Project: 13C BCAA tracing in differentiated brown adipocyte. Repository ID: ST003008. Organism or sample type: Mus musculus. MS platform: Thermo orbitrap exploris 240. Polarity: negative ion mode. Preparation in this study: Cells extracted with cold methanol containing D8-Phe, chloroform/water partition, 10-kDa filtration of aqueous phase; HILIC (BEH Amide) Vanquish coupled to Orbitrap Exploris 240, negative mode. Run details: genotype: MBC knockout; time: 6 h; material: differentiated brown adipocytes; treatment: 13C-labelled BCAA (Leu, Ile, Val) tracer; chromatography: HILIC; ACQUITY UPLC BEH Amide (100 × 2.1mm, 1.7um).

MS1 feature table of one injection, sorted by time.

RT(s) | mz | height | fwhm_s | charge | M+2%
53 | 195.0317 | 2.4e5 | 10 | - | -
53 | 413.2978 | 2.2e5 | 4 | - | -
53 | 135.0649 | 1.8e5 | 17 | - | -
53 | 135.0633 | 1.7e5 | 8 | - | -
53 | 135.0875 | 1.5e5 | 17 | - | -
53 | 129.0593 | 1.4e5 | 5 | - | -
53 | 457.3031 | 1.2e5 | 16 | - | -
53 | 134.0759 | 1.1e5 | 4 | - | -
53 | 317.2507 | 8.7e4 | 4 | - | -
53 | 241.2175 | 6.3e5 | 5 | - | -
53 | 309.1151 | 3.4e5 | 13 | - | -
53 | 135.0689 | 2.7e5 | 18 | - | -
53 | 239.2018 | 2.3e5 | 5 | - | -
53 | 292.1377 | 1.9e5 | 15 | - | -
53 | 135.0665 | 1.5e5 | 5 | - | -
53 | 135.0463 | 1.5e5 | 10 | - | -
53 | 378.1182 | 1.4e5 | 13 | - | -
53 | 154.0371 | 1.0e5 | 36 | - | -
53 | 135.9211 | 9.6e4 | 45 | - | -
53 | 129.0516 | 9.1e4 | 7 | - | -
53 | 215.0379 | 6.9e4 | 8 | - | -
54 | 136.0821 | 7.0e5 | 11 | - | -
54 | 206.9969 | 3.1e5 | 12 | - | -
54 | 113.9914 | 3.0e5 | 6 | - | -
54 | 231.0638 | 2.5e5 | 15 | - | -
54 | 505.0817 | 1.4e5 | 5 | - | -
54 | 507.0791 | 1.2e5 | 12 | - | -
54 | 135.1164 | 8.9e4 | 10 | - | -
54 | 135.0999 | 8.3e4 | 13 | - | -
54 | 135.1426 | 7.3e4 | 9 | - | -
54 | 521.0557 | 7.3e4 | 10 | - | -
54 | 212.0749 | 6.6e4 | 14 | - | -
54 | 90.0826 | 6.5e4 | 9 | - | -
54 | 132.0457 | 6.3e4 | 8 | - | -
55 | 225.1861 | 5.7e5 | 4 | - | -
55 | 162.9399 | 4.1e5 | 78 | - | -
55 | 332.8954 | 2.4e5 | 21 | - | -
55 | 71.0139 | 1.3e5 | 7 | - | -
55 | 323.1899 | 1.3e5 | 3 | - | -
55 | 429.0195 | 6.8e4 | 10 | - | -
55 | 218.0825 | 6.4e4 | 10 | - | -
56 | 135.0697 | 4.5e5 | 7 | - | -
56 | 213.1858 | 3.3e5 | 3 | - | -
56 | 158.9392 | 2.3e5 | 23 | - | -
56 | 137.9407 | 2.2e5 | 17 | - | -
56 | 417.8719 | 1.5e5 | 23 | - | -
56 | 184.9381 | 1.2e5 | 12 | - | -
57 | 112.9551 | 8.4e5 | 4 | - | -
57 | 135.9451 | 5.0e5 | 31 | - | -
57 | 148.0404 | 3.7e5 | 17 | - | -
57 | 95.9523 | 2.9e5 | 4 | - | -
57 | 127.0039 | 1.8e5 | 9 | - | -
57 | 129.0587 | 1.7e5 | 10 | - | -
57 | 209.0086 | 1.3e5 | 14 | - | -
57 | 127.0151 | 6.8e4 | 14 | - | -
58 | 188.9454 | 4.1e5 | 11 | - | -
58 | 112.0041 | 4.0e5 | 7 | 1 | -
58 | 185.1547 | 3.5e5 | 3 | - | -
58 | 173.0721 | 2.1e5 | 4 | - | -
58 | 335.0098 | 2.0e5 | 3 | - | -
58 | 205.0718 | 1.8e5 | 4 | - | -
58 | 325.0350 | 1.6e5 | 19 | - | -
58 | 273.1108 | 1.5e5 | 14 | - | -
58 | 346.0129 | 1.1e5 | 14 | - | -
58 | 406.9724 | 1.0e5 | 7 | - | -
58 | 379.1971 | 8.2e4 | 6 | - | -
58 | 118.9926 | 7.8e4 | 18 | - | -
58 | 404.9750 | 7.3e4 | 14 | - | -
58 | 319.0719 | 6.2e4 | 5 | - | -
59 | 135.0811 | 7.6e5 | 5 | - | -
59 | 133.0692 | 3.9e5 | 16 | - | -
59 | 340.9961 | 1.8e5 | 16 | - | -
59 | 201.9064 | 1.4e5 | 79 | - | -
59 | 431.9941 | 1.3e5 | 15 | - | -
59 | 433.9912 | 1.0e5 | 5 | - | -
59 | 332.9942 | 1.0e5 | 4 | - | -
59 | 202.1065 | 8.5e4 | 10 | - | -
59 | 201.0585 | 7.8e4 | 14 | - | -
59 | 366.9844 | 6.8e4 | 8 | - | -
59 | 106.0776 | 4.9e5 | 16 | - | -
59 | 190.9428 | 4.6e5 | 6 | - | -
59 | 307.1765 | 3.4e5 | 4 | - | -
59 | 203.9625 | 3.3e5 | 3 | - | -
59 | 207.0873 | 2.1e5 | 5 | - | -
59 | 305.8764 | 1.2e5 | 10 | - | -
59 | 119.9939 | 7.3e4 | 12 | - | -
59 | 392.9258 | 6.7e4 | 10 | - | -
60 | 342.9933 | 1.5e5 | 9 | - | -
60 | 116.0354 | 1.4e5 | 26 | - | -
60 | 202.0471 | 1.0e5 | 12 | - | -
60 | 562.9522 | 1.0e5 | 11 | - | -
60 | 120.0204 | 9.8e4 | 26 | - | -
60 | 145.0507 | 7.4e4 | 9 | - | -
61 | 116.9286 | 9.1e5 | 37 | - | -
61 | 364.9875 | 2.9e5 | 13 | - | -
61 | 351.0103 | 2.0e5 | 11 | - | -
61 | 560.9548 | 2.0e5 | 10 | - | -
61 | 558.9579 | 1.4e5 | 10 | - | -
61 | 129.0527 | 1.4e5 | 6 | - | -
61 | 327.9910 | 1.1e5 | 8 | - | -
61 | 311.1447 | 1.1e5 | 16 | - | -
61 | 347.8610 | 1.1e5 | 19 | - | -
61 | 369.1857 | 6.3e4 | 5 | - | -
62 | 188.9457 | 9.4e5 | 6 | - | -
62 | 190.9428 | 7.5e5 | 7 | - | -
62 | 362.9902 | 4.0e5 | 16 | - | -
62 | 332.9052 | 3.5e5 | 7 | - | -
62 | 182.9888 | 2.5e5 | 46 | - | -
62 | 126.9360 | 2.3e5 | 9 | - | -
62 | 128.9330 | 2.1e5 | 6 | - | -
62 | 146.0247 | 2.0e5 | 17 | - | -
62 | 336.8994 | 1.7e5 | 10 | - | -
62 | 355.0103 | 1.7e5 | 3 | - | -
62 | 483.9709 | 1.5e5 | 4 | - | -
62 | 292.0151 | 1.2e5 | 6 | - | -
62 | 239.0232 | 8.9e4 | 9 | - | -
62 | 447.9685 | 8.3e4 | 8 | - | -
62 | 433.8467 | 7.1e4 | 16 | - | -
62 | 84.0091 | 6.4e4 | 10 | - | -
63 | 203.0742 | 8.0e5 | 16 | - | -
63 | 334.9024 | 3.4e5 | 4 | - | -
63 | 374.8799 | 1.4e5 | 13 | - | -
63 | 394.9230 | 1.2e5 | 13 | - | -
63 | 481.9740 | 1.2e5 | 3 | - | -
63 | 184.9384 | 1.0e5 | 6 | - | -
63 | 348.0099 | 9.2e4 | 13 | - | -
63 | 97.0407 | 8.4e4 | 13 | - | -
63 | 306.1561 | 8.4e4 | 4 | - | -
64 | 129.0195 | 9.4e5 | 5 | - | -
64 | 88.0040 | 6.6e5 | 24 | - | -
64 | 120.0569 | 5.6e5 | 3 | - | -
64 | 85.0295 | 2.7e5 | 14 | - | -
64 | 215.0380 | 1.4e5 | 5 | - | -
64 | 184.0287 | 1.1e5 | 28 | - | -
64 | 354.0520 | 1.1e5 | 29 | - | -
64 | 308.0626 | 9.3e4 | 9 | - | -
65 | 289.9031 | 5.1e5 | 51 | - | -
65 | 289.9803 | 1.1e5 | 13 | - | -
65 | 95.0251 | 8.9e4 | 11 | - | -
65 | 352.9575 | 8.0e4 | 17 | - | -
65 | 180.0664 | 7.8e4 | 8 | - | -
65 | 502.8502 | 7.5e4 | 5 | - | -
66 | 106.0411 | 4.1e5 | 17 | - | -
66 | 383.9076 | 2.5e5 | 11 | - | -
66 | 321.9894 | 2.0e5 | 4 | - | -
66 | 487.8672 | 2.0e5 | 17 | - | -
66 | 210.9500 | 1.4e5 | 29 | - | -
66 | 327.0321 | 1.2e5 | 26 | - | -
66 | 132.0304 | 1.1e5 | 17 | - | -
66 | 425.9290 | 1.0e5 | 5 | - | -
66 | 291.9778 | 8.7e4 | 6 | - | -
66 | 292.9315 | 8.1e4 | 7 | - | -
66 | 344.9752 | 8.0e4 | 4 | - | -
66 | 203.0742 | 8.7e5 | 9 | - | -
66 | 190.9577 | 5.2e5 | 8 | - | -
66 | 216.9848 | 4.4e5 | 6 | - | -
66 | 405.8898 | 3.7e5 | 15 | - | -
66 | 328.9838 | 3.7e5 | 17 | - | -
66 | 250.9043 | 3.3e5 | 26 | - | -
66 | 286.9289 | 2.6e5 | 19 | - | -
66 | 224.9096 | 2.6e5 | 9 | - | -
66 | 630.8049 | 1.5e5 | 12 | - | -
66 | 237.0805 | 1.3e5 | 4 | - | -
66 | 127.0402 | 8.0e4 | 6 | - | -
66 | 330.9806 | 8.0e4 | 10 | - | -
67 | 286.9367 | 7.9e5 | 20 | 1 | 24
67 | 326.9867 | 5.3e5 | 20 | - | -
67 | 143.1078 | 3.0e5 | 7 | - | -
67 | 262.8843 | 3.0e5 | 12 | - | -
67 | 222.9126 | 2.9e5 | 7 | - | -
67 | 202.0546 | 2.4e5 | 9 | - | -
67 | 632.8017 | 1.4e5 | 10 | - | -
67 | 202.1053 | 1.3e5 | 4 | - | -
67 | 618.8245 | 1.3e5 | 10 | - | -
67 | 180.9200 | 1.2e5 | 4 | - | -
67 | 360.9035 | 1.2e5 | 17 | - | -
67 | 121.9997 | 1.1e5 | 31 | - | -
67 | 295.9999 | 1.0e5 | 11 | - | -
67 | 628.8078 | 9.3e4 | 9 | - | -
67 | 382.9942 | 7.6e4 | 5 | - | -
68 | 203.0859 | 6.7e5 | 27 | - | -
68 | 353.0484 | 4.5e5 | 10 | - | -
68 | 614.8306 | 3.3e5 | 13 | - | -
68 | 264.8814 | 2.6e5 | 14 | - | -
68 | 202.1013 | 1.8e5 | 9 | - | -
68 | 485.8702 | 1.7e5 | 14 | - | -
68 | 202.0585 | 1.4e5 | 21 | - | -
68 | 353.0010 | 8.1e4 | 5 | - | -
68 | 309.9529 | 7.9e4 | 8 | - | -
69 | 115.0401 | 8.7e5 | 3 | - | -
69 | 406.8834 | 5.3e5 | 14 | 1 | -
69 | 201.0708 | 2.3e5 | 22 | - | -
69 | 460.8481 | 1.7e5 | 10 | - | -
69 | 612.8335 | 1.6e5 | 10 | - | -
69 | 331.8881 | 1.4e5 | 21 | - | -
69 | 133.0507 | 1.2e5 | 6 | - | -
69 | 201.0585 | 9.4e4 | 20 | - | -
69 | 121.0314 | 8.5e4 | 26 | - | -
69 | 382.0102 | 7.9e4 | 10 | - | -
69 | 324.0941 | 6.7e4 | 8 | - | -
70 | 190.9437 | 7.6e5 | 8 | - | -
70 | 418.8633 | 7.5e5 | 14 | 1 | 61
70 | 416.8661 | 5.9e5 | 13 | - | -
70 | 384.9013 | 3.4e5 | 13 | - | -
70 | 323.0097 | 1.8e5 | 7 | - | -
70 | 113.9914 | 1.7e5 | 11 | - | -
70 | 190.9359 | 1.5e5 | 16 | - | -
70 | 187.0422 | 1.4e5 | 33 | - | -
70 | 358.9064 | 1.4e5 | 17 | - | -
70 | 201.0071 | 1.4e5 | 29 | - | -
70 | 422.8576 | 1.2e5 | 14 | - | -
70 | 503.8412 | 1.2e5 | 17 | - | -
70 | 476.8221 | 1.2e5 | 10 | - | -
70 | 351.0041 | 1.1e5 | 13 | - | -
70 | 519.2967 | 1.0e5 | 4 | - | -
70 | 349.8582 | 7.4e4 | 12 | - | -
71 | 192.9530 | 5.3e5 | 17 | - | -
71 | 203.0877 | 4.3e5 | 6 | - | -
71 | 211.0382 | 3.5e5 | 7 | - | -
71 | 369.0138 | 1.4e5 | 5 | - | -
71 | 325.0069 | 1.2e5 | 6 | - | -
72 | 188.9591 | 7.3e5 | 8 | - | -
72 | 203.0865 | 5.8e5 | 29 | - | -
72 | 163.0401 | 5.1e5 | 14 | - | -
72 | 616.8278 | 2.6e5 | 14 | - | -
72 | 190.9391 | 2.5e5 | 7 | - | -
72 | 292.8576 | 2.4e5 | 4 | - | -
72 | 250.8723 | 2.0e5 | 4 | - | -
72 | 175.0612 | 1.8e5 | 9 | - | -
72 | 141.9146 | 1.5e5 | 8 | - | -
72 | 273.9552 | 1.5e5 | 17 | - | -
72 | 180.8421 | 1.4e5 | 4 | - | -
72 | 489.8644 | 1.2e5 | 16 | - | -
72 | 112.0517 | 9.1e4 | 19 | - | -
72 | 508.3127 | 8.0e4 | 10 | - | -
73 | 165.8944 | 8.7e5 | 5 | - | -
73 | 163.8965 | 8.1e5 | 6 | - | -
73 | 101.0244 | 4.0e5 | 9 | - | -
73 | 140.9864 | 3.9e5 | 40 | - | -
73 | 423.0620 | 2.5e5 | 8 | - | -
73 | 290.8599 | 1.6e5 | 5 | - | -
73 | 185.0127 | 1.6e5 | 9 | - | -
73 | 333.8852 | 1.6e5 | 17 | - | -
73 | 182.8253 | 1.5e5 | 4 | - | -
73 | 269.0799 | 1.5e5 | 7 | - | -
73 | 178.8443 | 1.3e5 | 6 | - | -
73 | 335.8500 | 1.2e5 | 6 | - | -
73 | 458.8511 | 1.1e5 | 16 | - | -
73 | 248.8743 | 1.1e5 | 5 | - | -
73 | 143.9126 | 1.1e5 | 7 | - | -
73 | 333.8523 | 1.0e5 | 4 | - | -
73 | 241.0729 | 7.4e4 | 5 | - | -
73 | 249.1132 | 2.9e5 | 17 | - | -
73 | 293.1246 | 2.3e5 | 8 | - | -
73 | 425.0590 | 1.6e5 | 10 | - | -
73 | 462.8452 | 1.2e5 | 16 | - | -
73 | 202.9771 | 1.2e5 | 32 | - | -
73 | 285.9433 | 1.2e5 | 13 | - | -
73 | 284.2680 | 9.0e4 | 7 | - | -
73 | 373.1017 | 8.3e4 | 3 | - | -
74 | 190.9442 | 6.8e5 | 4 | - | -
74 | 202.0514 | 2.7e5 | 7 | - | -
74 | 278.0566 | 2.0e5 | 5 | - | -
74 | 129.0922 | 1.4e5 | 10 | - | -
74 | 306.1561 | 1.3e5 | 7 | - | -
74 | 118.9924 | 7.6e4 | 10 | - | -
75 | 91.0585 | 3.1e5 | 5 | - | -
75 | 202.0670 | 3.0e5 | 12 | - | -
75 | 296.0991 | 1.9e5 | 9 | - | -
75 | 287.9945 | 1.9e5 | 46 | - | -
75 | 483.1347 | 1.7e5 | 9 | - | -
75 | 485.1318 | 1.3e5 | 8 | - | -
75 | 350.0166 | 1.2e5 | 13 | - | -
75 | 431.9942 | 9.3e4 | 13 | - | -
76 | 356.1711 | 4.9e5 | 8 | 1 | -
76 | 135.0825 | 3.7e5 | 10 | - | -
76 | 321.0053 | 2.3e5 | 11 | - | -
76 | 229.1446 | 1.6e5 | 7 | - | -
76 | 340.9961 | 1.4e5 | 10 | - | -
76 | 272.9954 | 1.2e5 | 5 | - | -
76 | 424.0748 | 9.9e4 | 18 | - | -
76 | 433.9912 | 6.8e4 | 10 | - | -
76 | 87.0452 | 6.4e4 | 12 | - | -
76 | 348.0099 | 6.4e4 | 11 | - | -
77 | 252.1009 | 2.3e5 | 10 | - | -
77 | 292.1407 | 2.1e5 | 9 | - | -
77 | 293.9945 | 1.6e5 | 6 | - | -
77 | 282.0833 | 1.5e5 | 8 | - | -
77 | 329.1529 | 1.1e5 | 8 | - | -
77 | 290.9690 | 1.0e5 | 38 | - | -
77 | 409.0460 | 1.0e5 | 14 | - | -
77 | 342.9932 | 8.2e4 | 12 | - | -
77 | 289.1018 | 7.4e4 | 18 | - | -
77 | 349.8581 | 7.1e4 | 17 | - | -
77 | 88.0404 | 6.6e4 | 17 | - | -
78 | 157.0506 | 1.1e5 | 7 | - | -
78 | 202.1100 | 1.0e5 | 10 | - | -
78 | 253.0403 | 9.7e4 | 33 | - | -
78 | 558.9578 | 9.7e4 | 13 | - | -
79 | 120.0542 | 6.1e5 | 6 | - | -
79 | 362.9903 | 3.4e5 | 12 | - | -
79 | 101.0357 | 2.9e5 | 9 | - | -
79 | 161.9136 | 2.2e5 | 40 | - | -
79 | 422.0779 | 2.0e5 | 10 | - | -
79 | 164.0565 | 1.8e5 | 7 | - | -
79 | 201.0342 | 1.7e5 | 5 | - | -
79 | 195.0318 | 1.5e5 | 10 | - | -
79 | 368.2018 | 1.4e5 | 5 | - | -
79 | 185.1184 | 1.1e5 | 17 | - | -
79 | 361.2436 | 1.1e5 | 8 | - | -
79 | 505.0818 | 8.8e4 | 9 | - | -
79 | 126.9051 | 6.9e4 | 14 | - | -
79 | 112.0517 | 6.4e4 | 14 | - | -
80 | 130.0592 | 9.1e5 | 11 | - | -
80 | 202.0605 | 6.3e5 | 8 | - | -
80 | 193.0344 | 4.4e5 | 10 | - | -
80 | 295.1149 | 3.9e5 | 8 | - | -
80 | 231.0638 | 2.6e5 | 9 | - | -
80 | 273.1108 | 1.3e5 | 7 | - | -
80 | 211.0588 | 1.2e5 | 7 | - | -
80 | 214.0334 | 8.6e4 | 7 | - | -
80 | 287.0735 | 6.9e4 | 10 | - | -
80 | 136.9911 | 6.4e4 | 19 | - | -
80 | 278.1220 | 6.3e5 | 10 | - | -
80 | 236.0275 | 1.9e5 | 8 | - | -
80 | 309.1152 | 1.8e5 | 9 | - | -
80 | 268.0959 | 1.7e5 | 7 | - | -
80 | 89.0429 | 1.6e5 | 13 | - | -
80 | 340.1179 | 1.2e5 | 9 | - | -
80 | 267.1294 | 1.1e5 | 6 | - | -
80 | 355.1703 | 1.0e5 | 6 | - | -
80 | 120.0205 | 8.9e4 | 11 | - | -
80 | 134.0473 | 8.1e4 | 7 | - | -
80 | 490.0631 | 6.8e4 | 10 | - | -
80 | 279.1088 | 6.7e4 | 4 | - | -
81 | 131.0625 | 3.5e5 | 11 | - | -
81 | 179.0382 | 2.0e5 | 21 | - | -
81 | 287.1210 | 1.9e5 | 8 | - | -
81 | 164.0023 | 1.8e5 | 10 | - | -
81 | 323.0025 | 1.3e5 | 10 | - | -
81 | 92.9280 | 1.3e5 | 9 | - | -
81 | 348.0196 | 1.2e5 | 14 | - | -
81 | 293.0654 | 8.6e4 | 8 | - | -
81 | 118.0147 | 7.7e4 | 18 | - | -
81 | 209.0088 | 7.4e4 | 6 | - | -
81 | 283.1131 | 7.0e4 | 5 | - | -
82 | 199.0379 | 7.4e5 | 10 | - | -
82 | 158.9774 | 4.9e5 | 12 | - | -
82 | 206.9615 | 4.6e5 | 11 | - | -
82 | 299.1446 | 4.0e5 | 6 | - | -
82 | 203.9707 | 3.8e5 | 10 | - | -
82 | 135.0810 | 3.5e5 | 8 | - | -
82 | 218.0494 | 3.3e5 | 12 | - | -
82 | 233.0530 | 2.0e5 | 9 | - | -
82 | 172.9579 | 1.8e5 | 6 | - | -
82 | 336.9890 | 9.9e4 | 19 | - | -
82 | 115.0414 | 9.4e4 | 7 | - | -
83 | 297.1290 | 3.1e5 | 5 | - | -
83 | 199.0192 | 1.9e5 | 9 | - | -
83 | 294.0960 | 1.6e5 | 7 | - | -
83 | 284.1255 | 1.1e5 | 10 | - | -
83 | 232.9249 | 1.0e5 | 7 | - | -
83 | 223.0205 | 9.7e4 | 9 | - | -
83 | 159.0664 | 9.7e4 | 10 | - | -
84 | 197.0223 | 5.3e5 | 9 | - | -
84 | 224.0413 | 3.3e5 | 9 | - | -
84 | 356.0200 | 9.4e4 | 7 | - | -
84 | 316.0360 | 7.8e4 | 39 | - | -
85 | 221.0667 | 6.1e5 | 8 | - | -
85 | 282.1099 | 2.0e5 | 9 | - | -
85 | 121.9441 | 1.7e5 | 38 | - | -
85 | 251.1138 | 1.6e5 | 8 | - | -
85 | 200.0022 | 1.4e5 | 6 | - | -
85 | 354.9983 | 1.3e5 | 9 | - | -
85 | 352.0073 | 1.1e5 | 8 | - | -
85 | 357.0139 | 1.1e5 | 9 | - | -
85 | 197.0433 | 7.1e4 | 8 | - | -
85 | 162.9715 | 6.9e4 | 10 | - | -
85 | 279.1452 | 6.2e4 | 5 | - | -
86 | 353.0196 | 9.4e5 | 10 | - | -
86 | 161.0456 | 8.7e5 | 9 | 1 | 27
86 | 115.0765 | 7.2e5 | 12 | 1 | -
86 | 202.0606 | 6.3e5 | 5 | - | -
86 | 163.0612 | 5.2e5 | 8 | - | -
86 | 160.9744 | 3.0e5 | 12 | - | -
86 | 201.0348 | 2.5e5 | 10 | - | -
86 | 163.0071 | 2.2e5 | 10 | - | -
86 | 274.0756 | 8.7e4 | 14 | - | -
86 | 216.0445 | 6.5e4 | 5 | - | -
86 | 265.0752 | 6.5e4 | 5 | - | -
87 | 101.0244 | 5.1e5 | 3 | - | -
87 | 71.0139 | 3.5e5 | 9 | - | -
87 | 337.0239 | 2.2e5 | 7 | - | -
87 | 113.9915 | 1.4e5 | 10 | - | -
87 | 129.0307 | 1.3e5 | 16 | - | -
87 | 325.1255 | 8.5e4 | 9 | - | -
87 | 235.9739 | 8.4e4 | 13 | - | -
87 | 392.9259 | 8.1e4 | 15 | - | -
87 | 381.0509 | 6.8e4 | 8 | - | -
87 | 351.0041 | 9.5e5 | 9 | - | -
